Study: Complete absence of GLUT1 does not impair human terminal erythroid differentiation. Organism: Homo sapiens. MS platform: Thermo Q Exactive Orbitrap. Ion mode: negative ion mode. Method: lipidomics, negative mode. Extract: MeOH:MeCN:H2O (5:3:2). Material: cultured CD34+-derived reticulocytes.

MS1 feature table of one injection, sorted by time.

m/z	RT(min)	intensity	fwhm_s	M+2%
192.102	1.27	1.1e4	16	-
359.015	1.27	9.9e3	6	-
208.950	1.28	3.7e4	107	-
285.207	1.28	3.5e4	6	-
283.192	1.28	1.8e4	27	-
241.072	1.28	1.7e4	7	-
417.156	1.28	1.3e4	2	-
178.087	1.28	1.1e4	8	-
137.891	1.28	1.0e4	4	-
223.082	1.28	8.8e3	9	-
260.140	1.28	7.4e3	4	-
309.171	1.28	3.7e4	3	-
222.077	1.28	2.1e4	3	-
160.097	1.28	1.2e4	16	-
815.179	1.28	1.0e4	8	-
1086.129	1.28	9.8e3	5	-
315.076	1.28	8.8e3	6	-
267.171	1.29	1.5e4	29	-
224.129	1.29	1.1e4	21	-
238.119	1.29	1.1e4	4	-
174.001	1.29	8.6e3	7	-
247.170	1.30	1.5e5	3	-
280.061	1.30	2.0e4	3	-
200.129	1.30	1.3e4	25	-
295.155	1.30	2.9e4	5	-
235.969	1.30	2.0e4	14	-
173.092	1.30	9.2e3	6	-
217.013	1.30	9.0e3	21	-
221.066	1.30	8.9e3	3	-
373.045	1.30	8.7e3	9	-
166.063	1.31	7.3e4	3	-
151.039	1.31	3.1e4	4	-
167.070	1.31	1.9e4	6	-
237.871	1.31	1.3e4	10	-
189.979	1.31	1.2e4	24	-
1158.169	1.31	1.2e4	3	-
817.157	1.31	1.2e4	11	-
227.108	1.31	1.1e4	7	-
1118.211	1.31	1.0e4	6	-
237.978	1.31	9.5e3	4	-
183.066	1.31	8.7e3	4	-
803.106	1.31	8.5e3	6	-
269.176	1.31	7.8e3	3	-
204.878	1.31	7.7e3	4	-
475.201	1.32	9.6e4	3	-
417.228	1.32	5.3e4	3	-
148.969	1.32	8.7e3	4	-
448.307	1.33	2.9e4	2	-
168.113	1.33	9.9e3	5	-
180.066	1.33	8.7e3	5	-
193.086	1.33	8.7e4	4	-
427.234	1.33	2.6e4	3	-
487.255	1.33	2.2e4	2	-
215.051	1.33	9.6e3	3	-
293.176	1.35	1.6e5	6	-
495.260	1.35	3.1e4	2	-
243.160	1.35	2.4e4	4	-
219.139	1.35	1.7e4	3	-
207.878	1.35	1.3e4	19	-
251.165	1.35	8.1e3	3	-
142.924	1.35	7.9e3	4	-
127.039	1.35	7.5e3	2	-
349.202	1.35	4.1e4	2	-
204.026	1.35	1.2e4	23	-
267.197	1.35	9.8e3	8	-
595.121	1.35	9.1e3	3	-
311.187	1.36	2.0e4	3	-
219.977	1.36	1.8e4	19	-
267.135	1.36	9.0e3	2	-
128.070	1.36	9.0e3	5	-
154.106	1.36	8.9e3	6	-
247.170	1.37	1.1e5	3	-
190.099	1.37	8.9e4	3	-
447.134	1.37	7.9e4	3	-
394.976	1.37	2.8e4	2	-
234.872	1.37	8.5e3	10	-
275.166	1.37	2.7e4	3	-
862.457	1.37	2.5e4	2	-
219.007	1.37	2.2e4	109	-
259.137	1.37	2.1e4	2	-
638.331	1.37	1.2e4	4	-
173.071	1.37	1.0e4	9	-
320.062	1.37	8.2e3	4	-
295.109	1.38	6.9e4	2	-
218.999	1.38	1.2e4	25	-
299.044	1.38	1.1e4	23	-
256.200	1.38	9.6e3	3	-
895.155	1.38	9.5e3	8	-
287.151	1.38	7.1e3	3	-
283.111	1.39	1.3e5	2	-
281.122	1.39	1.9e4	4	-
411.239	1.39	1.5e4	4	-
260.140	1.39	1.0e4	4	-
308.162	1.39	9.2e3	5	-
949.164	1.39	8.9e3	3	-
305.023	1.39	8.1e3	4	-
177.091	1.40	4.7e4	3	-
211.929	1.40	1.0e4	8	-
315.075	1.40	1.0e4	3	-
201.076	1.40	9.3e3	12	-
264.135	1.40	7.5e3	4	-
371.244	1.40	3.5e4	3	-
153.055	1.40	8.5e3	3	-
231.943	1.40	7.6e3	3	-
245.140	1.40	7.6e3	5	-
497.168	1.41	7.7e4	9	-
248.581	1.41	2.9e4	7	-
175.962	1.41	1.0e4	14	-
255.219	1.41	8.1e3	8	-
846.422	1.42	3.1e4	3	-
893.156	1.42	1.8e4	20	-
227.022	1.42	1.7e4	2	-
299.026	1.42	1.4e4	28	-
418.195	1.42	1.2e4	5	-
461.116	1.42	1.1e4	7	-
227.108	1.42	1.1e4	4	-
211.097	1.42	9.6e3	6	-
203.999	1.42	9.5e3	12	-
346.975	1.43	3.2e4	2	-
445.187	1.43	3.0e4	3	-
168.988	1.43	2.2e4	8	-
166.040	1.43	1.5e4	26	-
314.078	1.43	1.3e4	18	-
249.078	1.43	1.2e4	3	-
159.014	1.43	9.3e3	4	-
237.978	1.43	8.7e3	3	-
144.056	1.43	8.4e3	3	-
248.080	1.43	1.1e5	7	-
349.202	1.43	1.9e4	2	-
257.212	1.43	1.3e4	4	-
359.015	1.43	1.1e4	8	-
1029.156	1.43	1.1e4	4	-
179.093	1.43	9.4e3	2	-
165.018	1.43	8.2e3	8	-
148.969	1.43	7.9e3	6	-
474.235	1.44	1.6e5	3	-
221.154	1.44	7.2e4	3	-
495.272	1.44	2.0e4	2	-
341.179	1.45	1.0e4	2	-
235.961	1.46	1.0e4	12	-
411.239	1.46	1.6e4	3	-
225.926	1.46	1.3e4	11	-
180.066	1.47	2.7e4	4	-
305.197	1.47	1.4e4	17	-
393.963	1.47	9.7e3	9	-
311.089	1.48	3.8e4	12	-
183.004	1.48	1.8e4	37	-
161.913	1.48	6.9e4	15	-
894.156	1.48	2.2e4	10	-
229.180	1.48	2.1e4	22	-
1117.212	1.48	2.0e4	13	-
811.533	1.48	1.5e4	35	-
201.149	1.48	1.5e4	46	-
210.113	1.48	1.4e4	79	-
195.077	1.48	1.1e4	15	-
211.556	1.49	1.4e5	3	-
381.166	1.49	1.4e5	3	-
375.158	1.49	1.2e5	3	-
255.197	1.49	1.1e5	29	-
345.168	1.49	1.0e5	3	-
397.140	1.49	1.0e5	3	-
309.171	1.49	7.3e4	3	-
335.140	1.49	7.2e4	3	-
697.390	1.49	6.1e4	2	-
195.113	1.49	6.0e4	94	-
369.191	1.49	5.6e4	2	-
194.905	1.49	5.6e4	88	-
221.117	1.49	4.5e4	3	-
183.138	1.49	3.8e4	83	-
191.107	1.49	3.6e4	6	-
219.113	1.49	3.5e4	4	-
172.097	1.49	3.4e4	131	-
476.122	1.49	2.8e4	3	-
236.992	1.49	2.8e4	72	-
145.086	1.49	2.6e4	58	-
197.118	1.49	2.5e4	131	-
150.001	1.49	2.4e4	7	-
191.082	1.49	2.3e4	5	-
169.122	1.49	2.3e4	129	-
154.050	1.49	2.3e4	84	-
177.967	1.49	2.2e4	61	-
157.035	1.49	2.0e4	86	-
143.081	1.49	1.8e4	29	-
291.160	1.51	1.3e5	3	-
377.105	1.51	9.7e4	3	-
191.983	1.51	8.7e4	114	-
311.223	1.51	7.2e4	6	-
378.132	1.51	7.2e4	3	-
232.183	1.51	6.2e4	3	-
242.176	1.51	5.1e4	23	-
1177.175	1.51	4.0e4	4	-
220.995	1.51	4.0e4	93	-
745.136	1.51	3.9e4	4	-
875.145	1.51	3.2e4	6	-
238.913	1.51	3.1e4	4	-
150.055	1.51	2.8e4	18	-
241.108	1.51	2.7e4	4	-
1175.179	1.51	2.5e4	5	-
182.009	1.51	2.4e4	73	-
172.105	1.51	2.2e4	6	-
242.140	1.51	2.2e4	6	-
192.981	1.51	2.1e4	6	-
176.959	1.51	2.1e4	6	-
219.175	1.51	1.8e4	7	-
174.954	1.51	1.5e4	60	-
158.089	1.51	1.4e4	52	-
202.026	1.52	1.3e5	106	10
211.133	1.52	1.3e5	4	-
240.969	1.52	3.7e4	50	-
255.088	1.52	3.1e4	3	-
186.113	1.52	2.6e4	131	-
288.181	1.52	2.5e4	4	-
453.169	1.52	2.3e4	13	-
225.160	1.52	2.2e4	5	-
149.060	1.52	2.2e4	69	-
158.971	1.52	1.9e4	3	-
215.165	1.52	1.8e4	59	-
227.140	1.52	1.7e4	76	-
130.050	1.52	1.6e4	6	-
1118.211	1.52	1.4e4	8	-
180.113	1.52	1.2e4	8	-
339.169	1.53	5.0e4	2	-
190.985	1.53	2.9e4	64	-
385.162	1.53	2.7e4	2	-
220.146	1.53	2.7e4	5	-
215.128	1.53	2.1e4	10	-
174.113	1.53	2.1e4	130	-
1159.167	1.53	2.0e4	35	-
141.055	1.53	1.6e4	35	-
200.129	1.53	1.1e4	14	-
364.249	1.53	1.2e5	2	-
236.977	1.53	9.7e4	105	-
277.146	1.53	7.2e4	5	-
478.253	1.53	6.1e4	13	-
323.186	1.53	2.5e4	2	-
187.009	1.53	2.0e4	32	-
1028.155	1.53	1.6e4	28	-
159.065	1.53	1.4e4	27	-
866.539	1.54	4.5e4	3	-
203.029	1.54	2.3e4	41	-
240.871	1.54	1.2e4	24	-
197.081	1.54	1.1e4	5	-
267.114	1.56	8.6e4	2	-
293.143	1.56	5.8e4	2	-
325.120	1.56	3.2e4	4	-
256.192	1.56	1.8e4	2	-
241.156	1.56	1.2e4	20	-
143.081	1.56	1.0e4	12	-
293.212	1.57	3.2e4	9	-
793.381	1.57	3.1e4	4	-
237.149	1.57	1.5e4	3	-
949.165	1.57	9.0e3	10	-
249.150	1.58	1.3e5	2	-
307.192	1.58	2.9e4	2	-
299.223	1.58	2.6e4	3	-
161.071	1.58	1.5e4	35	-
209.154	1.58	3.4e4	3	-
270.208	1.58	1.7e4	6	-
253.144	1.58	1.5e4	29	-
206.093	1.58	1.5e4	22	-
180.077	1.58	1.2e4	16	-
209.849	1.58	8.1e3	3	-
281.151	1.58	7.9e3	3	-
168.002	1.59	2.6e4	93	-
315.076	1.59	1.2e4	16	-
192.102	1.59	9.7e3	3	-
297.207	1.59	8.6e3	3	-
818.157	1.59	8.5e3	4	-
295.137	1.60	9.5e4	4	-
417.073	1.60	6.2e4	2	-
469.244	1.60	2.5e4	2	-
291.197	1.60	2.4e4	2	-
250.120	1.60	1.4e4	27	-
167.090	1.60	1.2e4	7	-
393.963	1.60	1.1e4	13	-
513.307	1.61	1.7e4	2	-
250.156	1.61	1.4e4	6	-
199.108	1.61	1.2e4	25	-
196.108	1.61	1.1e4	20	-
136.050	1.61	1.0e4	4	-
359.015	1.61	1.0e4	15	-
204.940	1.61	9.5e3	7	-
132.044	1.61	8.2e3	4	-
249.892	1.61	7.9e3	4	-
346.177	1.61	5.8e4	2	-
356.244	1.61	1.6e4	2	-
239.140	1.61	1.6e4	27	-
917.513	1.61	1.4e4	2	-
166.040	1.61	1.3e4	27	-
182.093	1.61	1.3e4	27	-
201.076	1.61	1.1e4	15	-
385.260	1.61	1.1e4	5	-
174.066	1.61	1.0e4	9	-
168.113	1.61	8.4e3	3	-
130.086	1.61	7.8e3	3	-
183.066	1.62	8.7e3	7	-
201.015	1.62	7.8e3	6	-
418.974	1.63	8.6e4	2	-
462.964	1.63	4.9e4	2	-
392.977	1.63	4.9e4	2	-
320.190	1.63	4.0e4	3	-
1087.128	1.63	9.5e3	4	-
177.066	1.63	9.1e3	7	-
237.950	1.63	8.8e3	4	-
727.108	1.63	7.6e3	4	-
217.039	1.63	5.4e4	96	-
283.155	1.63	2.4e4	2	-
895.156	1.63	1.1e4	14	-
1085.129	1.63	1.0e4	3	-
175.962	1.63	1.0e4	8	-
244.155	1.63	9.7e3	3	-
144.074	1.63	7.7e3	3	-
171.077	1.64	1.2e4	9	-
214.153	1.65	8.0e3	4	-
289.181	1.65	5.5e4	3	-
341.233	1.65	1.2e4	8	-
527.255	1.66	2.2e4	6	-
192.102	1.66	8.7e3	4	-
379.234	1.67	4.9e4	2	-
313.182	1.67	3.1e4	2	-
473.218	1.68	1.2e5	4	-
239.159	1.68	3.7e4	2	-
481.296	1.69	9.3e4	2	-
511.234	1.69	1.2e4	7	-
237.974	1.69	1.2e4	6	-
467.265	1.69	5.7e4	2	-
317.977	1.69	2.3e4	62	-
341.179	1.69	2.1e4	9	-
1157.168	1.69	1.6e4	4	-
893.156	1.69	1.5e4	34	-
224.129	1.69	1.4e4	14	-
203.999	1.69	1.4e4	34	-
157.050	1.69	1.3e4	9	-
132.044	1.69	1.1e4	12	-
153.055	1.69	1.1e4	7	-
255.160	1.69	1.0e4	16	-
174.933	1.69	1.0e4	14	-
479.276	1.70	1.5e5	3	-
485.276	1.70	2.9e4	2	-
1116.213	1.70	1.9e4	23	-
235.969	1.70	1.7e4	5	-
201.905	1.70	1.6e4	37	-
307.078	1.70	1.6e4	8	-
211.919	1.70	1.5e4	53	-
270.146	1.70	1.5e4	36	-
199.850	1.70	1.3e4	3	-
343.192	1.70	1.2e4	7	-
461.116	1.70	1.1e4	14	-
160.097	1.70	1.1e4	17	-
211.929	1.70	1.1e4	9	-
145.050	1.70	1.1e4	6	-
341.281	1.71	2.2e4	2	-
594.342	1.71	2.0e4	10	-
224.140	1.71	1.7e4	43	-
253.181	1.71	1.6e4	32	-
167.090	1.71	1.5e4	26	-
146.081	1.71	1.5e4	27	-
196.097	1.71	1.5e4	35	-
222.952	1.71	1.2e4	26	-
519.260	1.71	1.2e4	3	-
437.208	1.71	1.1e4	7	-
245.150	1.71	1.1e4	12	-
231.124	1.71	9.6e3	5	-
285.271	1.71	9.1e3	6	-
283.137	1.72	9.1e4	3	-
465.249	1.72	6.7e4	2	-
411.239	1.72	3.0e4	2	-
456.224	1.72	2.8e4	2	-
242.082	1.72	2.1e4	2	-
238.948	1.72	1.3e4	26	-
220.146	1.72	1.2e4	6	-
146.071	1.72	1.1e4	17	-
337.238	1.72	1.1e4	10	-
275.165	1.73	4.5e4	3	-
417.073	1.73	3.0e4	2	-
335.223	1.73	1.3e4	12	-
231.943	1.73	1.1e4	6	-
309.146	1.74	2.3e4	5	-
325.239	1.74	7.9e3	3	-
960.490	1.74	4.4e4	2	-
333.117	1.74	2.9e4	2	-
225.149	1.74	2.7e4	17	-
277.145	1.74	2.7e4	4	-
811.533	1.74	1.2e4	4	-
621.310	1.75	2.0e4	2	-
549.307	1.75	1.8e4	2	-
409.223	1.75	1.6e4	2	-
202.108	1.75	1.5e4	24	-
719.344	1.76	9.4e4	3	-
323.187	1.76	5.0e4	2	-
506.989	1.76	4.9e4	2	-
534.985	1.76	4.3e4	2	-
442.993	1.76	3.9e4	2	-
392.977	1.76	3.6e4	2	-
659.323	1.76	2.2e4	3	-
722.319	1.76	1.6e4	2	-
168.835	1.76	1.2e4	2	-
223.108	1.76	1.2e4	17	-
281.212	1.76	1.2e4	6	-
311.089	1.76	9.7e3	9	-
